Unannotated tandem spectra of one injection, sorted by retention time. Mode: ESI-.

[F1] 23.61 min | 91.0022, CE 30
+++, 30-100%:
57.9282, 58.9919, 64.1746, 64.3446, 72.4921, 76.2931

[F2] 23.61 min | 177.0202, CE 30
+++, 30-100%:
101.0037
++, 5-30%:
78.9575, 100.0070, 131.0137, 133.0296, 146.0258, 175.0041, 177.0197
+, 0-5%:
134.0247, 141.8673

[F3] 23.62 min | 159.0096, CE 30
+++, 30-100%:
159.0103
++, 5-30%:
101.0037, 130.9827
+, 0-5%:
71.9339, 100.0077, 114.9875, 116.0023

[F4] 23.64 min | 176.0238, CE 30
+++, 30-100%:
101.0038, 146.0261, 146.9595
++, 5-30%:
72.9918, 78.9574, 100.0070, 131.0139, 133.0295, 145.0291, 174.0070

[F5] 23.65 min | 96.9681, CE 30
+++, 30-100%:
78.9575
++, 5-30%:
79.9557

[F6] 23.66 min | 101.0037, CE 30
+++, 30-100%:
101.0037
++, 5-30%:
62.4007, 66.3111, 71.6477, 96.9747, 97.7163

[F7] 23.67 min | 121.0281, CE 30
+++, 30-100%:
121.0283
+, 0-5%:
71.6627, 78.1354

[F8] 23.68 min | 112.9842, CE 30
+++, 30-100%:
68.9944
++, 5-30%:
112.9838

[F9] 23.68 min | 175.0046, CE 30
+++, 30-100%:
101.0037, 146.0260, 146.9595
++, 5-30%:
72.9918, 75.0075, 100.0079, 118.9653, 130.9427, 145.0286
+, 0-5%:
132.0338

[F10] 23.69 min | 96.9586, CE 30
+++, 30-100%:
78.9575, 96.9584
+, 0-5%:
79.9557

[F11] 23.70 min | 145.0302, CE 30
+++, 30-100%:
145.0303
++, 5-30%:
87.0245, 101.0036
+, 0-5%:
82.8925, 121.0812, 125.8987

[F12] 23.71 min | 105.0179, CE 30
+++, 30-100%:
72.9917, 105.0179
++, 5-30%:
59.0126, 75.0075
+, 0-5%:
101.9119

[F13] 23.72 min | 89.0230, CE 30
+++, 30-100%:
89.0233
++, 5-30%:
52.0045, 60.9916, 72.9917

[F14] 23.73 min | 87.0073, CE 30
+++, 30-100%:
66.1210, 69.9327, 72.6475, 87.0075
++, 5-30%:
64.1147, 74.8703, 76.2760

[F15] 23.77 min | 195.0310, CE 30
+++, 30-100%:
160.8405
++, 5-30%:
130.9909
+, 0-5%:
61.0087, 89.0034, 116.9982, 158.8450, 162.8381, 190.9991, 193.0154, 195.0302

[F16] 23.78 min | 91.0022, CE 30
+++, 30-100%:
61.6998, 72.4915

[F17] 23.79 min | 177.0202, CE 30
+++, 30-100%:
101.0037
++, 5-30%:
78.9576, 100.0078, 131.0134, 133.0295, 141.8671, 146.0259, 175.0039, 177.0196
+, 0-5%:
158.9248

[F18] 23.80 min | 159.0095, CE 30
+++, 30-100%:
159.0103
++, 5-30%:
101.0037, 130.9823
+, 0-5%:
57.0329, 71.9345, 72.9917, 97.0645, 100.0072, 114.9875, 116.0023

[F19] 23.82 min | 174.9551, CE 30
+++, 30-100%:
101.0037, 146.9595
++, 5-30%:
72.9917, 75.0075, 100.0079, 118.9648, 130.9427, 145.0287, 146.0260
+, 0-5%:
117.0354

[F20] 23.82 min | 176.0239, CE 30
+++, 30-100%:
100.0078, 101.0037, 146.0259, 146.9594
++, 5-30%:
72.9918, 131.0149, 132.0346, 133.0293, 145.0286, 174.0091

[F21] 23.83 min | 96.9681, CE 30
+++, 30-100%:
78.9575
++, 5-30%:
79.9557
+, 0-5%:
70.9170

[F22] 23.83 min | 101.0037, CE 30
+++, 30-100%:
101.0037
++, 5-30%:
50.1973, 53.0979, 68.5776, 71.6494, 87.3588, 97.7190
+, 0-5%:
61.6281

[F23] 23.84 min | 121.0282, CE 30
+++, 30-100%:
121.0281
+, 0-5%:
74.9502, 78.9302, 87.9864, 113.9248

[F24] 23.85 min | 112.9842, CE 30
+++, 30-100%:
68.9943
++, 5-30%:
112.9850

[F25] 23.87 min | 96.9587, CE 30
+++, 30-100%:
78.9574, 96.9584
+, 0-5%:
79.9559

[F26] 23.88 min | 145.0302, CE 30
+++, 30-100%:
145.0300
++, 5-30%:
67.0981, 87.0244, 101.0036
+, 0-5%:
107.9973

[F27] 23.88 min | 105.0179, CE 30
+++, 30-100%:
72.9917, 105.0179
++, 5-30%:
59.0125, 75.0075

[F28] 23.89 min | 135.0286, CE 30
+++, 30-100%:
75.0075, 124.1590, 135.0296

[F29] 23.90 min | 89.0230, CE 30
+++, 30-100%:
89.0233
++, 5-30%:
60.9916, 63.9354, 71.9420

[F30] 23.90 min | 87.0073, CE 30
+++, 30-100%:
87.0075
++, 5-30%:
58.9425, 72.6486, 83.7961

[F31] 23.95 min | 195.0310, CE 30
+++, 30-100%:
160.8404
++, 5-30%:
89.0036, 130.9909
+, 0-5%:
61.0087, 116.9994, 158.8450, 162.8381, 190.9991, 193.0154

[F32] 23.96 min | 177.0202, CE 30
+++, 30-100%:
101.0037, 146.0260
++, 5-30%:
78.9574, 100.0070, 131.0140, 133.0295, 141.8673, 175.0042, 177.0194
+, 0-5%:
113.0008

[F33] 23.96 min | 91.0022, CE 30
+++, 30-100%:
58.9081, 77.7985, 87.0830

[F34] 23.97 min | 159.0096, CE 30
+++, 30-100%:
159.0103
++, 5-30%:
100.0076, 101.0036, 130.9826
+, 0-5%:
71.9321, 97.0645, 102.9869, 114.9875

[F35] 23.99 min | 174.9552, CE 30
+++, 30-100%:
101.0037, 146.9595
++, 5-30%:
72.9917, 75.0069, 100.0069, 118.9651, 131.0152, 145.0286, 146.0261
+, 0-5%:
117.0342

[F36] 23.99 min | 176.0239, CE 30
+++, 30-100%:
101.0037, 146.0260, 146.9594
++, 5-30%:
72.9919, 78.9575, 100.0079, 131.0143, 132.0338, 133.0297, 145.0288

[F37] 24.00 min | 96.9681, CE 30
+++, 30-100%:
78.9575
++, 5-30%:
79.9564

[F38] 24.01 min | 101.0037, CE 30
+++, 30-100%:
101.0036
++, 5-30%:
53.0733, 68.0858, 71.6471, 73.1409, 85.4724, 86.2876, 97.7190

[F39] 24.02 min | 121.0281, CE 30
+++, 30-100%:
121.0281
++, 5-30%:
71.6615
+, 0-5%:
102.3495, 107.2686, 112.6643, 114.8998

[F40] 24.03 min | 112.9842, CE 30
+++, 30-100%:
68.9943
++, 5-30%:
112.9837

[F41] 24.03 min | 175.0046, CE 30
+++, 30-100%:
101.0037, 146.0260, 146.9595
++, 5-30%:
72.9916, 100.0079, 118.9646, 130.9426, 145.0287
+, 0-5%:
75.0075, 117.0354

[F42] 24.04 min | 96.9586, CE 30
+++, 30-100%:
78.9575, 96.9584
+, 0-5%:
79.9560

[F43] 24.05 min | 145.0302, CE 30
+++, 30-100%:
145.0302
++, 5-30%:
71.2359, 87.0245, 97.3171, 101.0036, 101.4722
+, 0-5%:
77.4159, 96.3752, 134.2339

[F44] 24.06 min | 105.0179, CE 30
+++, 30-100%:
72.9917, 105.0179
++, 5-30%:
59.0125, 75.0077

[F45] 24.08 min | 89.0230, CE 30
+++, 30-100%:
89.0232
++, 5-30%:
59.0125, 60.9916, 72.9917

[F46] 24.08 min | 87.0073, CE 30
+++, 30-100%:
87.0075
++, 5-30%:
51.1862, 51.8084, 64.8935, 73.4522, 78.7250, 84.7137

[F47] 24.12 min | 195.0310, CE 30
+++, 30-100%:
160.8404
++, 5-30%:
89.0034, 130.9910
+, 0-5%:
61.0087, 116.9982, 190.9991, 193.0154, 195.0302

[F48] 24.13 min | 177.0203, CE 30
+++, 30-100%:
101.0036, 146.0258
++, 5-30%:
78.9574, 100.0078, 133.0295, 141.8672, 175.0041, 177.0196
+, 0-5%:
92.9939, 131.0138

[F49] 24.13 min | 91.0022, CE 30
+++, 30-100%:
54.9722, 80.7488, 87.3550

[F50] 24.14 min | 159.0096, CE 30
+++, 30-100%:
159.0103
++, 5-30%:
100.0071, 101.0036, 130.9825
+, 0-5%:
71.9339, 72.9917, 86.9921, 97.0645, 114.9875, 116.0023

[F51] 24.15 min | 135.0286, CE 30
+++, 30-100%:
75.0075, 87.0075, 95.8639, 135.0281

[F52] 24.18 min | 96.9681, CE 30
+++, 30-100%:
78.9575
++, 5-30%:
79.9557

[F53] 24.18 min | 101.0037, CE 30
+++, 30-100%:
101.0034
++, 5-30%:
56.4536, 66.0496, 69.4735, 72.1589, 85.6856

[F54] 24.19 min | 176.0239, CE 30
+++, 30-100%:
100.0079, 101.0037, 146.0260, 146.9594
++, 5-30%:
72.9916, 78.9573, 118.9646, 131.0137, 133.0296, 145.0287

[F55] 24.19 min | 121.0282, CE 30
+++, 30-100%:
121.0282
+, 0-5%:
58.9931, 68.9155, 111.9060

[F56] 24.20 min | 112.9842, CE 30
+++, 30-100%:
68.9943
+, 0-5%:
112.9847

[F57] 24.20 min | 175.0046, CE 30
+++, 30-100%:
101.0037, 146.0260, 146.9594
++, 5-30%:
72.9918, 100.0079, 118.9648, 130.9427, 145.0287
+, 0-5%:
75.0075, 117.0354

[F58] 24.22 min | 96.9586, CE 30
+++, 30-100%:
78.9575, 96.9584
+, 0-5%:
72.2841, 79.9558

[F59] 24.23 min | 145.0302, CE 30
+++, 30-100%:
145.0302
++, 5-30%:
73.8979, 87.0243, 101.0036

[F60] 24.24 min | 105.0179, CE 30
+++, 30-100%:
72.9917, 105.0179
++, 5-30%:
59.0126, 75.0075
+, 0-5%:
85.1219

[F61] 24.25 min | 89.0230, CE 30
+++, 30-100%:
89.0233
++, 5-30%:
59.0125, 60.9916, 72.6486, 73.3228

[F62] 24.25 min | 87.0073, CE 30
+++, 30-100%:
87.0075
++, 5-30%:
64.2122

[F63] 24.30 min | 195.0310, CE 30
+++, 30-100%:
160.8404
++, 5-30%:
130.9911
+, 0-5%:
75.0075, 89.0035, 116.9982, 158.8450, 193.0154

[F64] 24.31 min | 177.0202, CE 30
+++, 30-100%:
101.0037, 146.0260
++, 5-30%:
78.9576, 100.0079, 131.0139, 133.0295, 141.8672, 175.0041, 177.0194
+, 0-5%:
92.9939

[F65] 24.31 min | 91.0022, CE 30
+++, 30-100%:
83.0337

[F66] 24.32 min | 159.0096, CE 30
+++, 30-100%:
159.0103
++, 5-30%:
101.0037, 130.9824
+, 0-5%:
71.9316, 100.0077, 115.0191, 131.9835

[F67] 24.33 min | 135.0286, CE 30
+++, 30-100%:
65.9449, 72.9196, 75.0075, 84.0995, 135.0296

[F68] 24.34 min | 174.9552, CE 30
+++, 30-100%:
101.0037, 146.9594
++, 5-30%:
72.9917, 75.0075, 100.0078, 118.9651, 131.0137, 145.0286, 146.0259
+, 0-5%:
117.0354

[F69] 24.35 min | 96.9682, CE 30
+++, 30-100%:
78.9574
++, 5-30%:
79.9557

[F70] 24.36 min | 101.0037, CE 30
+++, 30-100%:
101.0037
++, 5-30%:
59.9501, 62.7133, 68.8478, 71.6310, 82.3873

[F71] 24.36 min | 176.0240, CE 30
+++, 30-100%:
100.0078, 101.0037, 146.0260, 146.9595
++, 5-30%:
72.9919, 78.9574, 131.0138, 133.0291, 145.0288, 174.0091

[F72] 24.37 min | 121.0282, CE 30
+++, 30-100%:
121.0281
++, 5-30%:
71.6483
+, 0-5%:
53.0656, 97.7218

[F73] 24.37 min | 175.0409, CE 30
+++, 30-100%:
101.0037, 146.0260, 146.9595, 175.0413
++, 5-30%:
72.9918, 75.0075, 100.0069, 118.9653, 131.0142, 145.0287

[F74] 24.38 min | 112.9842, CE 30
+++, 30-100%:
68.9943
++, 5-30%:
112.9838

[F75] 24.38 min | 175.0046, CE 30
+++, 30-100%:
101.0037, 146.0259, 146.9594
++, 5-30%:
72.9918, 75.0075, 100.0079, 118.9648, 130.9430, 145.0287
+, 0-5%:
70.9142

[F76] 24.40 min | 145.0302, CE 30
+++, 30-100%:
145.0302
++, 5-30%:
87.0245, 101.0036

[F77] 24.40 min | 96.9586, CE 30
+++, 30-100%:
78.9574, 96.9584
+, 0-5%:
79.9557

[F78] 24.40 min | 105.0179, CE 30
+++, 30-100%:
72.9917, 105.0179
++, 5-30%:
59.0126, 75.0075
+, 0-5%:
72.0451

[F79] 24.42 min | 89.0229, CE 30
+++, 30-100%:
89.0232
++, 5-30%:
60.9916, 69.1980, 72.5647, 72.9917, 79.3006

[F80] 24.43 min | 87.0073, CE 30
+++, 30-100%:
72.6463, 87.0075
++, 5-30%:
62.3041, 82.4036

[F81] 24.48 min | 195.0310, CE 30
+++, 30-100%:
160.8404
++, 5-30%:
89.0035, 130.9908
+, 0-5%:
61.0087, 116.9994, 190.9991, 193.0154

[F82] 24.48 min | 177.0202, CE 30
+++, 30-100%:
101.0037, 146.0259
++, 5-30%:
78.9575, 100.0077, 131.0150, 133.0295, 141.8672, 175.0040, 177.0197
+, 0-5%:
113.0008

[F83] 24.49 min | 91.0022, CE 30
+++, 30-100%:
72.9172

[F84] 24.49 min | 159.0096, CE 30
+++, 30-100%:
159.0103
++, 5-30%:
100.0077, 101.0037
+, 0-5%:
71.9345, 72.9917, 97.0645, 102.9879, 114.9875, 130.9825

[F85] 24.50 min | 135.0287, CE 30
+++, 30-100%:
75.0075, 87.0075, 132.0670, 135.0296

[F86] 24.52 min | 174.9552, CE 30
+++, 30-100%:
101.0037, 146.9594
++, 5-30%:
72.9918, 75.0073, 100.0079, 118.9647, 130.9427, 145.0285, 146.0260
+, 0-5%:
117.0354

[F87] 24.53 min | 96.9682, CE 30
+++, 30-100%:
78.9574
++, 5-30%:
79.9564

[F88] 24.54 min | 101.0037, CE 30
+++, 30-100%:
101.0036
++, 5-30%:
58.7874, 64.1215, 72.1572, 93.8133

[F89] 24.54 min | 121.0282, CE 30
+++, 30-100%:
121.0281
+, 0-5%:
58.9931, 61.8956, 88.8872

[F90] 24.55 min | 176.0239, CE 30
+++, 30-100%:
101.0037, 146.0260, 146.9596
++, 5-30%:
72.9917, 100.0079, 118.9648, 131.0141, 133.0297, 145.0290, 174.0091

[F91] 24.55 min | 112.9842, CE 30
+++, 30-100%:
68.9943
+, 0-5%:
71.6483, 112.9845

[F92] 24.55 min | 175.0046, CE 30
+++, 30-100%:
101.0037, 146.0260, 146.9595
++, 5-30%:
72.9918, 75.0075, 100.0070, 118.9651, 130.9428, 145.0285
+, 0-5%:
117.0354

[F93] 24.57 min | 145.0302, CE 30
+++, 30-100%:
145.0301
++, 5-30%:
87.0245, 97.1225, 101.0036

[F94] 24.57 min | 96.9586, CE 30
+++, 30-100%:
78.9574, 96.9584
+, 0-5%:
72.9172, 79.9555

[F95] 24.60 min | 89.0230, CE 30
+++, 30-100%:
89.0232
++, 5-30%:
59.0125, 60.9916, 72.9917

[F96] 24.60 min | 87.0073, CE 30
+++, 30-100%:
87.0075
++, 5-30%:
60.5727, 69.3786, 72.6475

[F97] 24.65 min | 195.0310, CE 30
+++, 30-100%:
160.8404
++, 5-30%:
89.0033, 130.9910
+, 0-5%:
61.0087, 116.9982, 190.9991, 193.0154

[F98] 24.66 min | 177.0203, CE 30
+++, 30-100%:
101.0036, 146.0257
++, 5-30%:
78.9574, 100.0076, 131.0153, 133.0295, 141.8676, 175.0039, 177.0193
+, 0-5%:
113.0008

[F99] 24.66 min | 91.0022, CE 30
+++, 30-100%:
72.9154

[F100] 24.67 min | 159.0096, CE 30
+++, 30-100%:
159.0103
++, 5-30%:
100.0078, 101.0037
+, 0-5%:
69.9100, 71.9339, 102.9869, 114.9875, 116.0023, 130.9828, 135.0236

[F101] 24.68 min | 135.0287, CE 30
+++, 30-100%:
75.0075, 87.0075, 135.0296

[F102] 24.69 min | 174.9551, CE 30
+++, 30-100%:
101.0037, 146.9595
++, 5-30%:
72.9916, 75.0075, 100.0079, 118.9648, 131.0152, 145.0286, 146.0260
+, 0-5%:
130.0181

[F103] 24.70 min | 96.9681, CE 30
+++, 30-100%:
78.9575
++, 5-30%:
79.9558

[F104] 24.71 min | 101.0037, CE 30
+++, 30-100%:
101.0036
++, 5-30%:
55.7331, 71.6621, 79.3830, 91.2686, 99.0304

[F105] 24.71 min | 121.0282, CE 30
+++, 30-100%:
121.0282
+, 0-5%:
52.9302, 58.9936, 61.9663, 94.9833

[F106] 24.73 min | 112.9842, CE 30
+++, 30-100%:
68.9944
++, 5-30%:
112.9839

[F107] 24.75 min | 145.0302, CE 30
+++, 30-100%:
145.0300
++, 5-30%:
87.0245, 101.0036, 138.0345

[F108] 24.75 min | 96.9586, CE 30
+++, 30-100%:
78.9575, 96.9584
+, 0-5%:
79.9556

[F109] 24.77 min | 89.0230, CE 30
+++, 30-100%:
89.0234
++, 5-30%:
60.9916, 72.9917, 76.9637

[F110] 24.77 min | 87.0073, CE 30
+++, 30-100%:
53.6717, 64.5266, 75.1995, 87.0075

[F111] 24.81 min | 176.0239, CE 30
+++, 30-100%:
101.0037, 146.0260, 146.9594
++, 5-30%:
72.9918, 78.9574, 100.0079, 131.0140, 133.0298, 145.0289, 174.0091

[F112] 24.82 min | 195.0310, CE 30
+++, 30-100%:
160.8404
++, 5-30%:
89.0041, 130.9913
+, 0-5%:
61.0087, 75.0069, 116.9982, 158.8469

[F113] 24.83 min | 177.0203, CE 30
+++, 30-100%:
101.0037, 146.0260
++, 5-30%:
78.9575, 100.0079, 131.0151, 133.0296, 141.8676, 175.0039, 177.0199
+, 0-5%:
92.9947

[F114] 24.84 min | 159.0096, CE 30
+++, 30-100%:
159.0103
++, 5-30%:
100.0078, 101.0037
+, 0-5%:
72.9917, 97.0645, 102.9869, 114.9875, 116.0023, 125.0044, 130.9826

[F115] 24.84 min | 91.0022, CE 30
+++, 30-100%:
72.9917, 89.0042

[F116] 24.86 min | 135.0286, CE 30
+++, 30-100%:
65.2810, 71.3067, 75.0075, 90.6957, 91.5529, 97.5516, 97.7208, 108.4522, 114.6933, 135.0296

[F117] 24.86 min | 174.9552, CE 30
+++, 30-100%:
101.0037, 146.9595
++, 5-30%:
72.9917, 75.0075, 100.0070, 118.9649, 130.9427, 145.0286, 146.0261
+, 0-5%:
117.0354

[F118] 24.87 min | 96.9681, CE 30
+++, 30-100%:
78.9574
++, 5-30%:
79.9556
+, 0-5%:
72.9184

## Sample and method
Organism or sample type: Homo sapiens
Mass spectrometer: Agilent 6545 QTOF
Material: breast cancer cells
Extract: 80% methanol
Strain: MDA-MB-231
Genotype: control (empty vector)
This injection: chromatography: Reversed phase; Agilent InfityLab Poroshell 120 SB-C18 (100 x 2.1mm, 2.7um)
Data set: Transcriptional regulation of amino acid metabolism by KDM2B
